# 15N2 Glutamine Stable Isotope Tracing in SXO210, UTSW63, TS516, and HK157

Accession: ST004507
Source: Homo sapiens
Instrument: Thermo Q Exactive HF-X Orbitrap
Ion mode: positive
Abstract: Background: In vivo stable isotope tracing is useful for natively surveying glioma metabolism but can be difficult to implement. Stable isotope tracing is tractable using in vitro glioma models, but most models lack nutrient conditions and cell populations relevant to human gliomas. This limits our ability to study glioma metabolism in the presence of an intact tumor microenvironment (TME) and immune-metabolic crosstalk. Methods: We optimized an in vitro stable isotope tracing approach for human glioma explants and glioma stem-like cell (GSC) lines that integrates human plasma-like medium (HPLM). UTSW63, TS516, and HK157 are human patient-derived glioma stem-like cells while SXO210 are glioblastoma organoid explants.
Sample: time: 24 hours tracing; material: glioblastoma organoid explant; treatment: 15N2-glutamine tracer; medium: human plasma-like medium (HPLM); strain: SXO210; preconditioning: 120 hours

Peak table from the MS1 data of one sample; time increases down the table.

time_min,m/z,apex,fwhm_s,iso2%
2.50,176.128,2.2e5,19,-
2.50,98.071,1.9e5,25,-
2.50,181.158,1.5e5,25,-
2.50,213.094,1.3e5,43,-
2.52,130.159,6.1e5,91,-
2.52,86.060,4.3e5,64,-
2.52,83.061,2.8e5,8,-
2.52,87.055,2.1e5,21,-
2.52,229.198,2.0e5,21,-
2.52,300.469,1.3e5,24,-
2.52,228.122,9.3e4,7,-
2.54,225.196,5.0e5,17,-
2.54,74.097,2.9e5,13,-
2.54,261.130,2.6e5,9,-
2.54,139.914,1.2e5,8,-
2.54,170.128,1.0e5,9,-
2.54,82.052,1.0e5,15,-
2.54,257.149,9.7e4,10,-
2.56,114.073,2.0e5,9,-
2.56,144.927,1.5e5,13,-
2.56,335.278,1.4e5,18,-
2.56,419.314,1.2e5,14,-
2.56,193.133,1.2e5,67,-
2.58,165.113,4.1e5,77,-
2.58,256.174,3.9e5,13,-
2.58,401.380,3.1e5,11,-
2.58,214.179,1.1e5,10,-
2.58,529.412,9.5e4,16,-
2.60,400.377,6.9e5,29,-
2.60,398.361,2.1e5,21,-
2.60,139.987,1.4e5,11,-
2.60,108.080,1.2e5,16,-
2.60,172.096,1.1e5,19,-
2.60,106.065,7.6e4,6,-
2.62,470.367,1.7e5,41,-
2.62,124.112,1.5e5,16,-
2.62,178.986,1.3e5,9,-
2.64,148.063,2.0e5,23,-
2.64,194.084,1.6e5,51,-
2.64,414.320,1.5e5,31,-
